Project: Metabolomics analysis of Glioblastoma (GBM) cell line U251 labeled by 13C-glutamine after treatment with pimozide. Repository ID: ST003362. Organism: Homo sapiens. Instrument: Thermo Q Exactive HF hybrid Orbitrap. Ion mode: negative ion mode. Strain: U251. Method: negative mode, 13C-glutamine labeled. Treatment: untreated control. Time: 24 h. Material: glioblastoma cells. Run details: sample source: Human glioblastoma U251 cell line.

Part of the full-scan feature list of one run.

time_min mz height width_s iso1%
4.34 190.054 7.3e5 3 -
4.34 279.038 7.1e5 11 11
4.35 213.880 2.2e5 14 -
4.35 173.926 2.1e5 15 -
4.36 243.062 2.2e5 28 -
4.37 237.076 2.4e5 3 15
4.39 194.906 2.3e5 9 -
4.40 136.892 1.4e6 11 -
4.40 135.895 5.0e5 11 -
4.40 118.924 7.8e5 12 12
4.40 113.926 1.7e5 12 -
4.40 209.045 1.7e5 2 -
4.41 187.097 1.4e6 2 10
4.41 169.863 2.2e5 8 -
4.41 347.103 3.4e5 11 17
4.42 132.900 2.2e5 11 -
4.42 190.888 1.8e5 16 -
4.45 86.008 1.8e5 73 -
4.46 103.015 3.3e5 124 -
4.47 350.895 2.1e5 3 9
4.47 163.897 1.9e5 14 -
4.47 264.991 3.7e5 3 -
4.47 289.979 2.2e5 3 23
4.47 157.863 1.9e5 10 -
4.47 154.869 1.7e5 10 -
4.48 117.929 5.0e5 29 -
4.48 228.994 1.2e6 5 4
4.49 153.869 1.5e6 15 -
4.49 155.866 9.7e5 15 -
4.49 304.853 2.3e5 6 -
4.49 247.001 2.0e5 5 -
4.49 243.938 1.9e5 5 -
4.50 116.922 4.2e5 13 -
4.50 114.934 2.2e5 25 -
4.51 101.941 2.4e5 12 -
4.51 306.851 2.3e5 6 -
4.52 173.082 7.9e5 2 9
4.52 207.836 4.4e5 10 -
4.52 98.939 3.6e5 13 -
4.52 102.932 2.0e5 12 -
4.53 206.973 2.4e5 16 -
4.53 142.929 2.6e5 12 -
4.53 101.934 7.9e5 13 6
4.53 205.840 4.6e5 10 -
4.53 215.867 2.2e5 12 -
4.53 194.103 6.6e5 7 -
4.53 145.924 5.3e5 12 -
4.53 189.921 2.5e5 12 -
4.54 190.072 2.1e5 6 -
4.54 146.922 1.7e5 13 -
4.57 176.998 2.3e5 4 -
4.60 188.949 8.1e5 4 9
4.60 251.863 2.4e5 6 -
4.60 201.038 1.2e6 3 8
4.60 155.952 8.6e5 4 -
4.60 187.042 6.4e5 3 -
4.60 146.983 3.1e5 4 -
4.60 231.967 2.4e5 3 -
4.60 144.960 2.1e5 4 -
4.60 217.883 2.0e5 6 -
4.60 186.045 1.9e5 2 -
4.60 133.051 1.8e5 9 -
4.60 193.815 7.5e5 16 -
4.61 221.028 2.4e5 5 -
4.61 125.873 1.1e6 7 -
4.61 241.973 8.3e5 4 -
4.61 127.870 6.8e5 7 -
4.61 173.963 4.1e5 4 -
4.61 219.033 2.9e5 4 -
4.61 101.924 2.8e5 8 -
4.61 233.946 2.7e5 4 -
4.61 249.866 2.5e5 6 -
4.61 215.886 1.1e6 6 -
4.61 196.811 3.1e5 14 -
4.61 131.916 1.8e5 7 -
4.62 198.808 3.8e5 15 -
4.62 83.025 1.7e5 9 -
4.63 161.045 5.2e5 8 -
4.63 97.931 4.9e5 8 -
4.63 198.936 2.2e5 25 -
4.64 100.926 1.1e6 9 -
4.64 201.957 5.0e5 8 15
4.64 145.931 3.2e5 10 -
4.65 256.822 2.5e5 16 -
4.65 172.947 1.8e5 8 -
4.66 91.004 8.6e5 315 -
4.67 215.009 4.5e5 315 -
4.67 176.039 4.3e5 3 -
4.67 258.818 2.2e5 16 -
4.68 98.939 3.4e5 5 -
4.68 219.845 2.2e5 6 -
4.68 253.826 2.0e5 14 -
4.68 181.838 1.7e5 7 -
4.68 259.816 1.1e6 16 -
4.68 179.841 2.0e5 18 -
4.68 207.836 4.6e5 4 -
4.69 102.932 1.8e5 5 -
4.69 205.840 4.9e5 4 -
4.69 207.931 2.5e5 45 -
4.69 113.926 1.7e5 4 -
4.69 235.926 1.3e6 21 7
4.69 101.934 7.7e5 5 -
4.69 249.941 6.3e5 23 8
4.69 155.866 3.5e5 4 -
4.69 322.864 3.4e5 11 6
4.69 142.929 2.3e5 5 -
4.69 101.941 2.3e5 5 -
4.69 189.921 2.3e5 4 -
4.70 145.924 4.7e5 5 -
4.70 215.868 2.1e5 3 -
4.70 118.924 6.0e5 4 13
4.70 286.887 2.6e5 8 -
4.70 288.884 1.7e5 6 -
4.70 153.868 5.2e5 4 -
4.70 146.922 1.7e5 6 -
4.71 241.144 6.4e5 2 14
4.72 357.061 3.2e5 1 18
4.72 278.973 2.1e5 1 -
4.72 236.092 1.7e5 1 -
4.72 227.129 1.6e5 1 -
4.73 356.999 7.9e5 1 8
4.73 154.015 5.6e5 1 -
4.73 339.008 4.8e5 2 9
4.73 268.985 3.0e5 1 -
4.73 423.008 2.5e5 1 -
4.73 300.992 2.5e5 2 -
4.73 88.040 2.1e5 2 -
4.73 408.990 1.9e5 1 -
4.73 236.979 1.9e5 1 -
4.73 440.996 1.8e5 1 -
4.73 231.087 1.7e5 2 -
4.73 332.998 1.6e5 2 -
4.73 173.082 6.7e5 1 -
4.73 374.988 4.1e5 1 -
4.73 324.992 3.9e5 2 -
4.73 391.002 3.1e5 1 -
4.73 336.992 3.0e5 2 -
4.73 355.022 2.2e5 1 -
4.73 389.007 2.1e5 1 -
4.73 401.006 2.1e5 1 -
4.73 405.020 2.1e5 1 -
4.73 283.001 1.9e5 1 -
4.73 298.996 1.9e5 2 -
4.73 207.066 1.8e5 1 -
4.73 342.982 1.7e5 1 -
4.73 292.986 1.6e5 1 -
4.73 218.988 5.4e5 1 -
4.73 201.077 4.2e5 2 -
4.73 326.988 4.0e5 1 -
4.73 307.001 3.9e5 2 -
4.73 250.995 3.8e5 1 -
4.73 373.013 3.5e5 1 -
4.73 319.002 2.9e5 2 -
4.73 368.999 2.8e5 2 -
4.73 274.995 2.8e5 1 -
4.73 289.011 2.1e5 2 -
4.73 262.993 2.1e5 1 -
4.73 354.981 1.9e5 1 -
4.73 321.017 1.8e5 2 -
4.73 333.018 1.7e5 2 -
4.73 316.986 1.7e5 2 -
4.73 105.960 1.1e6 1 -
4.73 308.998 7.4e5 1 9
4.73 276.992 7.0e5 1 -
4.73 291.007 6.4e5 1 -
4.73 112.006 5.4e5 1 -
4.73 192.989 3.2e5 1 -
4.73 323.014 3.1e5 1 -
4.73 294.983 2.9e5 1 -
4.73 273.016 2.7e5 1 -
4.73 351.010 2.7e5 2 -
4.73 286.995 2.3e5 2 -
4.73 233.004 2.3e5 1 -
4.73 224.997 2.2e5 2 -
4.73 242.989 2.2e5 1 -
4.73 245.002 2.2e5 1 -
4.73 185.082 2.2e5 1 -
4.73 230.987 2.0e5 1 -
4.73 212.996 1.9e5 1 -
4.73 304.986 1.8e5 2 -
4.73 206.988 1.8e5 3 -
4.73 139.002 1.6e5 1 -
4.74 265.147 1.2e6 1 14
4.74 259.001 8.2e5 1 6
4.74 115.076 6.5e5 1 -
4.74 244.985 6.1e5 1 -
4.74 257.139 6.1e5 1 12
4.74 180.989 4.8e5 1 -
4.74 241.010 4.3e5 1 -
4.74 168.990 4.2e5 1 -
4.74 162.999 4.0e5 1 -
4.74 200.998 3.3e5 1 -
4.74 293.179 2.8e5 1 -
4.74 94.995 2.8e5 2 -
4.74 339.200 2.1e5 1 -
4.74 269.004 1.8e5 2 -
4.74 215.092 1.7e5 2 -
4.74 115.040 1.3e6 2 6
4.74 226.995 1.0e6 1 6
4.74 325.184 5.7e5 1 19
